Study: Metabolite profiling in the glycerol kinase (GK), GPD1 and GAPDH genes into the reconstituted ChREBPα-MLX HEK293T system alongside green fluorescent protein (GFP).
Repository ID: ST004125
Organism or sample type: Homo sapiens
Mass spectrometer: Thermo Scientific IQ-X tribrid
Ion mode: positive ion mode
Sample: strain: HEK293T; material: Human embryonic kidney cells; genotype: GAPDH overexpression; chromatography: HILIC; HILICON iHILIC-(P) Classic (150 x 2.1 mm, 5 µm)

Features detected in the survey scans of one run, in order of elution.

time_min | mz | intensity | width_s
2.73 | 344.164 | 4.7e4 | 17
2.73 | 244.191 | 4.7e4 | 31
2.73 | 496.421 | 4.7e4 | 31
2.73 | 452.395 | 4.4e4 | 20
2.73 | 369.214 | 4.1e4 | 6
2.76 | 132.066 | 5.0e5 | 29
2.76 | 178.053 | 4.4e5 | 31
2.76 | 226.082 | 4.1e5 | 25
2.76 | 203.103 | 3.6e5 | 14
2.76 | 176.092 | 3.4e5 | 25
2.76 | 158.081 | 2.0e5 | 12
2.76 | 226.180 | 2.0e5 | 12
2.76 | 114.055 | 1.8e5 | 12
2.76 | 243.116 | 1.8e5 | 65
2.76 | 185.092 | 1.6e5 | 12
2.76 | 217.082 | 1.5e5 | 26
2.76 | 241.059 | 1.4e5 | 14
2.76 | 305.117 | 1.2e5 | 11
2.76 | 296.122 | 8.9e4 | 12
2.76 | 286.140 | 8.4e4 | 35
2.76 | 306.264 | 7.2e4 | 86
2.76 | 312.096 | 7.2e4 | 8
2.76 | 356.150 | 4.4e4 | 14
2.76 | 276.093 | 4.4e4 | 6
2.76 | 247.129 | 4.1e4 | 14
2.76 | 427.219 | 3.9e4 | 15
2.78 | 176.038 | 3.2e5 | 40
2.78 | 247.167 | 2.9e5 | 25
2.78 | 188.092 | 2.1e5 | 14
2.78 | 260.161 | 1.8e5 | 20
2.78 | 357.214 | 1.8e5 | 11
2.78 | 225.085 | 1.7e5 | 11
2.78 | 247.111 | 1.3e5 | 9
2.78 | 460.357 | 1.2e5 | 11
2.78 | 156.102 | 1.0e5 | 9
2.78 | 88.022 | 9.8e4 | 43
2.78 | 110.071 | 8.3e4 | 19
2.78 | 236.095 | 7.7e4 | 14
2.78 | 302.150 | 6.6e4 | 11
2.78 | 339.102 | 6.4e4 | 6
